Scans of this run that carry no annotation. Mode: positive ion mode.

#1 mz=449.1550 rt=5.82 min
431.1644 = 1.00
393.0840 = 0.72
249.0427 = 0.18
432.0123 = 0.13
224.0580 = 0.13
391.2517 = 0.12
413.2415 = 0.07
319.1203 = 0.06
233.2566 = 0.06
223.1383 = 0.06
403.2317 = 0.05
234.1043 = 0.05
294.0401 = 0.04
417.2782 = 0.04
389.2508 = 0.04
225.0979 = 0.04
414.3243 = 0.04
225.9789 = 0.04
248.1241 = 0.04
202.0703 = 0.03
264.0840 = 0.03
265.1084 = 0.03
390.2091 = 0.03
309.2000 = 0.03
137.0391 = 0.03
251.0939 = 0.03
351.4189 = 0.02
371.3556 = 0.02
364.2838 = 0.02
386.2103 = 0.02
367.0878 = 0.02
292.3629 = 0.02
408.1104 = 0.02
396.3286 = 0.02
205.9509 = 0.02
250.3103 = 0.02

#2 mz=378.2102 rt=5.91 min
361.1932 = 1.00
295.1260 = 0.98
378.2074 = 0.64
251.0675 = 0.30
360.2381 = 0.29
294.1452 = 0.19
249.0866 = 0.16
208.0188 = 0.11
171.0770 = 0.09
293.1273 = 0.07
173.1192 = 0.06
221.0682 = 0.05
237.2396 = 0.04
154.0579 = 0.04
170.1641 = 0.03
250.0747 = 0.02
344.2680 = 0.02
225.0728 = 0.02
206.1579 = 0.02
359.2690 = 0.02
335.1725 = 0.02
142.0754 = 0.02
333.1580 = 0.02
172.1219 = 0.01
156.1045 = 0.01
361.8730 = 0.01
296.1763 = 0.01
207.1266 = 0.01

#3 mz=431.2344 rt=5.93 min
431.2385 = 1.00
320.8750 = 0.24
318.8966 = 0.13
221.0173 = 0.07
208.8298 = 0.03
413.2501 = 0.02
210.8711 = 0.01
343.0273 = 0.01
414.2838 = 0.01
233.0386 = 0.01

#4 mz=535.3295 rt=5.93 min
224.0829 = 1.00
207.0566 = 0.51
226.0798 = 0.30
209.0525 = 0.20
315.0893 = 0.16
213.1381 = 0.13
221.1101 = 0.10
125.0152 = 0.10
334.2358 = 0.09
400.1921 = 0.08
128.9539 = 0.07
179.0633 = 0.06
210.1090 = 0.06
214.1401 = 0.06
225.0899 = 0.04
320.6867 = 0.04
176.9192 = 0.04
177.9268 = 0.04
180.8998 = 0.04
419.2826 = 0.04
206.0713 = 0.03
311.0001 = 0.03
95.0872 = 0.03
217.2572 = 0.03

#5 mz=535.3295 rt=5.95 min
224.0123 = 1.00
294.1569 = 0.45
312.1688 = 0.32
225.9939 = 0.24
517.1893 = 0.19
310.1746 = 0.16
292.2199 = 0.13
206.9503 = 0.13
518.3389 = 0.06
225.0732 = 0.03
276.2264 = 0.03
311.1884 = 0.02
209.0547 = 0.02
293.3646 = 0.02
477.2209 = 0.02
179.0050 = 0.02
491.2081 = 0.02
503.4142 = 0.02
459.0899 = 0.01
275.2685 = 0.01
449.9370 = 0.01
227.0763 = 0.01
308.1967 = 0.01
313.1815 = 0.01
499.2202 = 0.01
330.3011 = 0.01

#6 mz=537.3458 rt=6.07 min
300.0613 = 1.00
299.0605 = 0.96
149.0444 = 0.76
224.0825 = 0.75
282.0511 = 0.74
226.0795 = 0.70
281.0500 = 0.62
416.0352 = 0.57
207.0567 = 0.41
209.0531 = 0.39
167.0547 = 0.22
360.0289 = 0.18
415.0366 = 0.18
344.9751 = 0.18
150.0429 = 0.17
213.1380 = 0.17
537.3449 = 0.17
342.0153 = 0.14
345.9751 = 0.14
221.0830 = 0.11
225.0841 = 0.10
223.0631 = 0.10
179.0597 = 0.09
164.9198 = 0.08
125.0154 = 0.08
162.1743 = 0.07
232.0423 = 0.07
248.7607 = 0.07
239.0926 = 0.07
263.2022 = 0.06
333.8355 = 0.06
244.0817 = 0.06
405.7361 = 0.06
401.7014 = 0.06
312.0265 = 0.06
105.0832 = 0.06

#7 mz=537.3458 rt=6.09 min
224.0274 = 1.00
296.2274 = 0.49
520.1906 = 0.37
226.0269 = 0.32
519.5002 = 0.21
294.2401 = 0.14
312.2341 = 0.13
504.2049 = 0.12
314.2915 = 0.11
207.0146 = 0.11
282.0424 = 0.06
224.9689 = 0.05
281.0903 = 0.05
278.2552 = 0.04
479.3163 = 0.04
209.0973 = 0.03
295.3679 = 0.02
528.7390 = 0.02
297.0953 = 0.02
313.2703 = 0.02
179.0674 = 0.02
461.0916 = 0.02
501.3750 = 0.01
276.2319 = 0.01
491.3419 = 0.01
474.5253 = 0.01
227.0899 = 0.01
350.2344 = 0.01
125.0034 = 0.01
482.0734 = 0.01
478.3415 = 0.01

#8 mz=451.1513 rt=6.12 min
433.2253 = 1.00
395.1752 = 0.47
393.2753 = 0.12
394.1759 = 0.12
224.1424 = 0.11
366.1255 = 0.10
415.1390 = 0.09
432.2838 = 0.09
406.4019 = 0.08
387.1122 = 0.08
434.1731 = 0.07
419.2020 = 0.06
266.1781 = 0.06
391.3996 = 0.06
248.9634 = 0.05
233.1915 = 0.05
223.0735 = 0.05
251.1753 = 0.05
418.3422 = 0.04
442.3224 = 0.04
351.3208 = 0.04
348.9882 = 0.04
331.2821 = 0.04
225.1081 = 0.03
327.2502 = 0.03
294.2698 = 0.03
235.2031 = 0.03
368.2444 = 0.03
237.2988 = 0.03
310.1832 = 0.03
375.0632 = 0.03
399.1415 = 0.03
261.1123 = 0.02
408.1447 = 0.02
228.1834 = 0.02
352.2805 = 0.02

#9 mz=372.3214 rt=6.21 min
354.3367 = 1.00
355.2034 = 0.39
295.2281 = 0.16
309.3248 = 0.15
327.1597 = 0.14
341.9347 = 0.13
311.2279 = 0.12
334.2390 = 0.10
220.9851 = 0.10
356.0125 = 0.10
246.2370 = 0.09
293.3422 = 0.08
277.1810 = 0.07
287.0279 = 0.06
230.1223 = 0.06
130.1355 = 0.06
221.9773 = 0.06
254.1940 = 0.05
315.1122 = 0.05
307.1849 = 0.05
290.3572 = 0.04
328.0032 = 0.04
340.0224 = 0.04
240.1071 = 0.04
316.2799 = 0.04
313.9403 = 0.03
331.0193 = 0.03
226.1014 = 0.03
206.0373 = 0.03
344.3294 = 0.02
267.2578 = 0.02
308.0764 = 0.02
211.1773 = 0.02
183.2018 = 0.02
154.1748 = 0.01
239.1316 = 0.01

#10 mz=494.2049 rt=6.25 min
393.0846 = 1.00
337.0230 = 0.12
449.1472 = 0.08
359.2464 = 0.04
374.4348 = 0.04
208.0752 = 0.04
447.5049 = 0.04
407.3043 = 0.04
392.6607 = 0.03
171.0672 = 0.03
95.0490 = 0.03
159.9545 = 0.03
279.8724 = 0.03
301.0800 = 0.03

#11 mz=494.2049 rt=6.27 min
449.1579 = 1.00
476.3300 = 0.27
462.4152 = 0.10
475.4289 = 0.10
477.3104 = 0.09
448.4305 = 0.07
436.2966 = 0.05
434.1583 = 0.04
338.2515 = 0.03
447.4220 = 0.03
450.0203 = 0.03
459.3500 = 0.03
461.4344 = 0.03
486.1788 = 0.02
322.2915 = 0.02
294.3490 = 0.02
457.2190 = 0.02
488.3872 = 0.01
288.2723 = 0.01
451.0569 = 0.01
334.2552 = 0.01
336.2332 = 0.01
377.0990 = 0.01
285.2087 = 0.01
337.3581 = 0.01
170.1732 = 0.01
458.3850 = 0.01
352.3986 = 0.01

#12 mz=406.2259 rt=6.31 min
389.1949 = 1.00
406.2202 = 0.69
388.2138 = 0.66
267.1958 = 0.13
323.1303 = 0.06
235.1335 = 0.04
305.1068 = 0.04
207.9976 = 0.03
387.1701 = 0.03
259.1021 = 0.02
249.0907 = 0.02
371.2717 = 0.02
372.2055 = 0.02
201.0934 = 0.01
236.0853 = 0.01
199.1785 = 0.01

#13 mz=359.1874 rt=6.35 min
342.1252 = 1.00
341.2274 = 0.73
185.0612 = 0.44
293.1280 = 0.35
340.2108 = 0.34
311.1226 = 0.30
210.1578 = 0.29
294.1786 = 0.26
312.1381 = 0.15
343.2186 = 0.14
324.3523 = 0.13
305.2150 = 0.12
187.1519 = 0.12
323.2474 = 0.12
214.0393 = 0.11
193.1305 = 0.09
166.9733 = 0.09
168.0143 = 0.08
207.2014 = 0.08
152.0569 = 0.06
314.2362 = 0.06
181.1783 = 0.06
356.2210 = 0.06
357.1444 = 0.06
225.1808 = 0.06
134.0235 = 0.06
209.1551 = 0.05
292.2791 = 0.05
277.2340 = 0.05
198.1742 = 0.05
313.1263 = 0.05
275.1229 = 0.04
287.7599 = 0.04
244.2019 = 0.03
331.1811 = 0.03
111.9709 = 0.03

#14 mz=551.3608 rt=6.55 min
533.3203 = 1.00
238.0117 = 0.67
240.0395 = 0.52
534.3632 = 0.43
515.4224 = 0.31
519.2852 = 0.28
239.0824 = 0.21
495.3527 = 0.21
312.8595 = 0.20
493.2617 = 0.20
491.4774 = 0.19
542.8146 = 0.19
314.0605 = 0.18
368.2504 = 0.16
506.8953 = 0.16
532.3731 = 0.16
451.3149 = 0.15
475.3084 = 0.15
452.3450 = 0.13
402.1723 = 0.12
518.3492 = 0.12
494.0436 = 0.12
478.9835 = 0.11
492.2155 = 0.10
377.1141 = 0.10
407.3602 = 0.10
221.9893 = 0.10
333.1945 = 0.09
350.3295 = 0.09
443.2388 = 0.09
341.2698 = 0.09
415.2591 = 0.08
378.4670 = 0.08
397.2847 = 0.07
195.0490 = 0.07
349.2967 = 0.07

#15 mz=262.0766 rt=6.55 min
262.0774 = 1.00
178.0203 = 0.20
196.0309 = 0.02
244.1692 = 0.01
243.2107 = 0.01
244.2129 = 0.01
121.1009 = 0.01
135.1168 = 0.01
202.0518 = 0.01

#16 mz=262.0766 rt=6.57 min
177.9977 = 1.00
244.1595 = 0.31
243.2532 = 0.23
245.1747 = 0.07
163.2051 = 0.05
177.1397 = 0.05
231.0670 = 0.04
202.1407 = 0.03
153.1628 = 0.03
135.0945 = 0.02
215.1243 = 0.02
224.1881 = 0.02
179.1507 = 0.02
134.0787 = 0.02
234.1290 = 0.02
164.1349 = 0.02
227.0840 = 0.02
173.1557 = 0.01
113.1375 = 0.01

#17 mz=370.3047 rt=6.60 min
334.2342 = 1.00
328.0794 = 0.37
238.0954 = 0.09
165.0001 = 0.05
207.0569 = 0.05
245.0923 = 0.05
317.8242 = 0.05
118.9128 = 0.04

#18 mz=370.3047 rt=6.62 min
334.1448 = 1.00
352.2218 = 0.43
326.1230 = 0.28
328.1638 = 0.24
335.0969 = 0.22
312.0278 = 0.19
285.1101 = 0.16
329.1380 = 0.15
292.1461 = 0.15
324.0866 = 0.12
180.0282 = 0.11
249.0929 = 0.10
212.2527 = 0.10
266.1778 = 0.10
335.7201 = 0.08
353.3651 = 0.07
342.2134 = 0.07
332.2009 = 0.06
325.1153 = 0.06
210.0184 = 0.06
306.9143 = 0.06
256.2079 = 0.06
153.1199 = 0.04
226.0873 = 0.04

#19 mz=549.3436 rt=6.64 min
237.9950 = 1.00
531.3820 = 0.42
240.0709 = 0.32
530.7413 = 0.17
489.5643 = 0.11
532.3676 = 0.11
377.2910 = 0.11
513.3265 = 0.08
487.1896 = 0.08
492.2425 = 0.08
517.4575 = 0.08
505.3066 = 0.06
376.1376 = 0.05
378.2398 = 0.05
337.3048 = 0.05
223.0597 = 0.04
311.1720 = 0.04
420.3087 = 0.04
478.4860 = 0.04
419.3970 = 0.04
521.3909 = 0.04
411.9562 = 0.04
221.0565 = 0.04
514.1896 = 0.04
491.4227 = 0.04
502.3494 = 0.04
388.6819 = 0.03
504.5915 = 0.03
220.0454 = 0.03
448.8500 = 0.03
486.0131 = 0.03
490.4909 = 0.03
410.3448 = 0.03
356.1458 = 0.03
503.5330 = 0.03
328.1677 = 0.03

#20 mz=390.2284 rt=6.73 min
373.1609 = 1.00
307.0483 = 0.70
185.1299 = 0.09
372.1220 = 0.09
206.0473 = 0.08
187.1613 = 0.05
168.0425 = 0.05
170.0706 = 0.04
332.1049 = 0.03
251.2244 = 0.02
356.2382 = 0.02
263.0538 = 0.02
223.0805 = 0.02
374.1354 = 0.02
358.2991 = 0.02
139.9813 = 0.02
308.1078 = 0.01
221.1747 = 0.01

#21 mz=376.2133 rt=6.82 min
359.1575 = 1.00
293.1034 = 0.99
206.0203 = 0.11
171.1006 = 0.08
173.1144 = 0.06
170.0736 = 0.03
237.2303 = 0.03
154.1198 = 0.03
249.0429 = 0.02
342.1831 = 0.02
331.3376 = 0.01

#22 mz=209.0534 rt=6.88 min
181.0340 = 1.00
191.1480 = 0.19
126.9732 = 0.15
174.1146 = 0.06
167.0829 = 0.03
165.1959 = 0.02
163.1141 = 0.02
179.1406 = 0.02
129.0661 = 0.02

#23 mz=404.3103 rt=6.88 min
387.1809 = 1.00
321.1338 = 0.45
386.1985 = 0.23
372.1835 = 0.23
277.2151 = 0.13
370.1523 = 0.12
304.1089 = 0.11
220.0518 = 0.11
185.1279 = 0.11
168.1013 = 0.09
206.0721 = 0.08
220.0887 = 0.06
247.0983 = 0.06
168.1371 = 0.05
233.0837 = 0.05
222.0662 = 0.05
95.0852 = 0.05
221.1096 = 0.04
139.1108 = 0.04
235.0818 = 0.04
208.0688 = 0.04
321.1681 = 0.04
172.1329 = 0.03
151.1125 = 0.03
185.1645 = 0.03
259.2040 = 0.03
155.1072 = 0.03
293.2129 = 0.03
294.2419 = 0.02
280.1903 = 0.02
113.0956 = 0.02
121.1016 = 0.02
197.1629 = 0.02
101.1309 = 0.02

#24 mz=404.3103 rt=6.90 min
359.2505 = 1.00
387.1924 = 0.17
386.2151 = 0.08
321.2490 = 0.05
358.3703 = 0.04
341.1945 = 0.04
372.1720 = 0.04
360.1866 = 0.02
294.3400 = 0.02
247.1171 = 0.01
172.1592 = 0.01
214.1490 = 0.01
276.2207 = 0.01

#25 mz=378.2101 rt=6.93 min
361.1659 = 1.00
295.0867 = 0.97
360.1512 = 0.16
294.1665 = 0.13
208.0105 = 0.11
171.0907 = 0.07
173.1429 = 0.06
293.1941 = 0.04
154.1108 = 0.04
249.0722 = 0.04
169.9937 = 0.04
237.1562 = 0.02
206.0896 = 0.02
207.1180 = 0.01
344.1440 = 0.01
251.0706 = 0.01
362.2104 = 0.01
156.1463 = 0.01
172.1522 = 0.01

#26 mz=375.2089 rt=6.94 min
293.1406 = 1.00
375.2090 = 0.99
359.1873 = 0.58
206.0725 = 0.21
171.1487 = 0.09
342.1602 = 0.07
170.0960 = 0.06
237.1955 = 0.06
221.1098 = 0.03
154.1220 = 0.03
140.0254 = 0.02
276.1135 = 0.01

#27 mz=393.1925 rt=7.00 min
375.1734 = 1.00
240.0259 = 0.42
376.1631 = 0.20
357.1909 = 0.08
309.1603 = 0.06
222.0300 = 0.05
171.1623 = 0.04
310.1064 = 0.04
358.2118 = 0.03
293.1964 = 0.02
263.1397 = 0.02
337.0723 = 0.02
335.2871 = 0.02
216.0715 = 0.02
185.1778 = 0.02
208.1561 = 0.01
345.2393 = 0.01
340.1787 = 0.01
187.2236 = 0.01
294.1872 = 0.01
275.1655 = 0.01
289.1242 = 0.01
248.9169 = 0.01
154.1115 = 0.01

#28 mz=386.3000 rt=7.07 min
369.1714 = 1.00
246.0905 = 0.07
276.2311 = 0.06
350.2276 = 0.05
352.1436 = 0.04
277.2159 = 0.04
328.8329 = 0.04
206.0729 = 0.04
259.2050 = 0.03
249.1178 = 0.03
97.0640 = 0.03
109.0642 = 0.03
334.1989 = 0.02
241.1943 = 0.02
332.1934 = 0.02
368.3355 = 0.02
301.1998 = 0.02
122.9024 = 0.02
287.7401 = 0.02
316.3130 = 0.02
258.2192 = 0.02
116.0144 = 0.01
116.0101 = 0.01

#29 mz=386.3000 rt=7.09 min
369.1664 = 1.00
276.3153 = 0.26
341.2168 = 0.23
323.2902 = 0.21
368.1957 = 0.19
350.3171 = 0.18
294.2453 = 0.12
342.0166 = 0.09
300.9921 = 0.06
213.2060 = 0.06
266.1269 = 0.04
275.2969 = 0.04
287.0863 = 0.03
249.0933 = 0.03
306.8284 = 0.03
332.3005 = 0.03
320.2877 = 0.03
228.0325 = 0.02
207.0815 = 0.02
211.2159 = 0.02
326.1123 = 0.02
246.2394 = 0.02
260.2666 = 0.02
278.0366 = 0.02
157.0135 = 0.02
273.2016 = 0.02
242.2004 = 0.02
279.9432 = 0.02
339.3569 = 0.02
313.1869 = 0.02
351.2970 = 0.01
134.1731 = 0.01
309.3294 = 0.01
330.2922 = 0.01
252.0302 = 0.01
269.7005 = 0.01

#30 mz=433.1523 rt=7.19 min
320.9252 = 1.00
377.0827 = 0.94
322.8735 = 0.52
415.2534 = 0.51
279.0494 = 0.30
416.2678 = 0.23
244.9521 = 0.14
296.2143 = 0.10
215.0690 = 0.10
297.3053 = 0.10
318.9839 = 0.09
223.0437 = 0.08
210.8998 = 0.06
335.2088 = 0.05
208.9963 = 0.05
397.2631 = 0.04
388.2952 = 0.04
375.1918 = 0.03
227.0135 = 0.03
401.1980 = 0.03
233.1314 = 0.03
398.3569 = 0.03
225.0447 = 0.02
414.3613 = 0.02
261.1180 = 0.02
187.0793 = 0.02
159.0635 = 0.02
248.0740 = 0.02
266.1718 = 0.02
205.0949 = 0.02
235.0844 = 0.02
221.0782 = 0.01
193.0228 = 0.01
137.0605 = 0.01
403.2749 = 0.01
241.0804 = 0.01

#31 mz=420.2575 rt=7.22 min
267.2060 = 1.00
220.0878 = 0.25
215.1268 = 0.23
222.1030 = 0.08
154.0412 = 0.07
249.0970 = 0.07
402.1537 = 0.06
143.0697 = 0.05
402.2368 = 0.05
389.1994 = 0.04
183.1003 = 0.04
403.1894 = 0.03
263.1107 = 0.03
149.0234 = 0.03
171.1385 = 0.03
111.0425 = 0.03
235.0773 = 0.02
236.0852 = 0.02
248.0992 = 0.02
267.1487 = 0.02
233.0841 = 0.02
250.1794 = 0.02
257.7571 = 0.02
99.0441 = 0.02
292.1588 = 0.02
200.0582 = 0.02
339.0535 = 0.01
96.9794 = 0.01
209.2466 = 0.01

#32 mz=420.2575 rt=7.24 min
215.0370 = 1.00
375.1796 = 0.65
267.2039 = 0.19
402.1046 = 0.17
403.1135 = 0.10
357.2900 = 0.07
276.1928 = 0.04
310.2064 = 0.04
249.1115 = 0.04
312.2262 = 0.03
388.1861 = 0.03
294.2685 = 0.03
389.1846 = 0.03
411.7957 = 0.03
222.0361 = 0.02
339.3197 = 0.02
384.1396 = 0.02
263.1396 = 0.02
127.1322 = 0.02
335.2463 = 0.02
275.0981 = 0.02
250.0872 = 0.01
343.1710 = 0.01
293.2204 = 0.01
183.1010 = 0.01
128.1232 = 0.01
235.0862 = 0.01
143.0245 = 0.01
410.4965 = 0.01

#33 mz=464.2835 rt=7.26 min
446.3538 = 1.00
447.2458 = 0.59
419.3561 = 0.42
334.2499 = 0.34
171.1424 = 0.22
113.0548 = 0.12
429.4055 = 0.12
428.3675 = 0.12
406.1764 = 0.11
432.2320 = 0.11
401.2470 = 0.08
278.2326 = 0.07
221.0533 = 0.07
346.1946 = 0.06
350.3885 = 0.06
247.0936 = 0.06
170.1123 = 0.06
249.1050 = 0.05
455.6577 = 0.05
420.3907 = 0.05
153.0676 = 0.05
403.7028 = 0.05
445.3030 = 0.04
271.3143 = 0.04
99.0323 = 0.04
404.8578 = 0.04
233.0668 = 0.04
97.1064 = 0.04
333.2722 = 0.04
220.1301 = 0.04
123.0595 = 0.03
365.1212 = 0.03
448.2426 = 0.03
269.1175 = 0.03
290.3270 = 0.03
414.2784 = 0.03

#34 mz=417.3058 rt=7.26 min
233.0834 = 1.00
250.1183 = 0.75
249.1146 = 0.69
247.0988 = 0.58
374.1989 = 0.54
399.1808 = 0.21
166.0416 = 0.20
206.0728 = 0.17
221.1106 = 0.14
261.1144 = 0.12
388.2140 = 0.12
207.0746 = 0.09
252.2058 = 0.07
400.1737 = 0.07
157.1496 = 0.06
235.0799 = 0.05
206.7967 = 0.05
275.0864 = 0.05
204.0552 = 0.05
90.8810 = 0.05
140.0354 = 0.05
395.9189 = 0.05
165.0438 = 0.04
276.8893 = 0.04

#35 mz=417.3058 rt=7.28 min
399.2230 = 1.00
250.0677 = 0.49
249.0503 = 0.48
400.2230 = 0.39
372.3003 = 0.36
233.0445 = 0.35
247.1441 = 0.29
374.2495 = 0.25
359.3033 = 0.15
371.3050 = 0.13
381.0885 = 0.13
388.2887 = 0.11
401.2721 = 0.10
261.1736 = 0.09
385.3367 = 0.07
354.2802 = 0.07
221.1885 = 0.06
382.1596 = 0.06
263.1302 = 0.06
317.2021 = 0.05
357.2102 = 0.05
325.9494 = 0.05
383.3168 = 0.04
183.1476 = 0.03
353.3240 = 0.03
305.1611 = 0.03
336.2194 = 0.03
339.2160 = 0.03
172.0544 = 0.03
235.1493 = 0.03
358.3850 = 0.03
293.3472 = 0.03
387.2147 = 0.03
208.1718 = 0.03
395.1524 = 0.03
331.2882 = 0.03

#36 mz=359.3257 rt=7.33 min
210.0746 = 1.00
296.2595 = 0.65
341.1534 = 0.58
185.1175 = 0.52
342.2076 = 0.43
294.2014 = 0.25
211.1420 = 0.23
314.1845 = 0.21
278.2123 = 0.18
293.2329 = 0.12
312.2870 = 0.09
193.0311 = 0.07
277.1813 = 0.07
172.1243 = 0.05
168.0442 = 0.05
276.2883 = 0.05
295.2472 = 0.04
324.1635 = 0.04
311.2587 = 0.04
292.3275 = 0.04
233.0892 = 0.02
224.1810 = 0.02
239.2568 = 0.02
310.2679 = 0.01
261.1071 = 0.01
322.8899 = 0.01
223.0923 = 0.01
235.2345 = 0.01
241.2728 = 0.01
222.1805 = 0.01
303.2920 = 0.01
237.0513 = 0.01
305.1186 = 0.01
275.1710 = 0.01
331.0993 = 0.01
182.1705 = 0.01

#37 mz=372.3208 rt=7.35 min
327.0567 = 1.00
309.1031 = 0.34
354.2021 = 0.26
334.2314 = 0.26
260.1693 = 0.21
259.1506 = 0.13
355.1648 = 0.12
355.9875 = 0.11
254.1238 = 0.10
314.1967 = 0.08
336.1719 = 0.08
308.1705 = 0.07
242.1560 = 0.05
296.3174 = 0.05
129.1029 = 0.04
291.2800 = 0.03
305.2311 = 0.03
287.1597 = 0.03
328.1833 = 0.03
203.0992 = 0.02
209.1510 = 0.02
147.0249 = 0.02
341.0790 = 0.02
300.1442 = 0.02
243.0467 = 0.02
270.1126 = 0.02
325.2168 = 0.02
180.2191 = 0.02
265.0561 = 0.02
295.1614 = 0.02
253.1473 = 0.02
256.2769 = 0.02
344.9877 = 0.02
329.2376 = 0.01
312.1313 = 0.01
340.2278 = 0.01

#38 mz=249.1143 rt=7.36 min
219.9789 = 1.00
166.0521 = 0.72
206.1085 = 0.63
232.0852 = 0.62
231.2053 = 0.62
221.1888 = 0.33
152.0296 = 0.20
203.1950 = 0.18
184.1163 = 0.17
133.0677 = 0.16
165.0697 = 0.15
137.0871 = 0.12
118.1286 = 0.12
208.0658 = 0.11
170.0226 = 0.11
218.0975 = 0.09
96.0316 = 0.09
191.0302 = 0.09
216.9322 = 0.06
162.9248 = 0.06
145.0891 = 0.04

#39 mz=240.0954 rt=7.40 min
222.0680 = 1.00
208.9666 = 0.38
221.0707 = 0.12
181.0761 = 0.05
223.0921 = 0.03
154.0060 = 0.02
195.0910 = 0.02

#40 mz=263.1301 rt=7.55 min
246.0312 = 1.00
205.9981 = 0.49
179.9677 = 0.35
245.2802 = 0.30
170.0698 = 0.08
227.1476 = 0.07
203.1152 = 0.05
217.1645 = 0.05
149.0849 = 0.04
207.1105 = 0.04
203.8742 = 0.03
193.0381 = 0.03
247.0676 = 0.02
163.1330 = 0.02
189.0794 = 0.02
109.1247 = 0.02
135.0572 = 0.02
221.1868 = 0.02
181.1530 = 0.02
235.1654 = 0.01
173.0714 = 0.01
120.9789 = 0.01
201.1907 = 0.01
147.1167 = 0.01
97.0847 = 0.01

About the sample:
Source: Mus musculus
Instrument: LTQ Orbitrap Velos
Preparation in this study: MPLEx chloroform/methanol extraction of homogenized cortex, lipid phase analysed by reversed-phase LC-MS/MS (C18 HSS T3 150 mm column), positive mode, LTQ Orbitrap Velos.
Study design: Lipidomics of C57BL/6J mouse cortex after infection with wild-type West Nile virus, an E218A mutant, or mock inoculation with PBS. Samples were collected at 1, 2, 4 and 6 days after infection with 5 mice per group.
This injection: material: brain cortex; method: LC-MS/MS lipidomics, positive mode, C18 150 mm; strain: C57BL/6J; extract: MPLEx chloroform/methanol, lipid phase; time: 4 days; treatment: West Nile virus E218A mutant
Title: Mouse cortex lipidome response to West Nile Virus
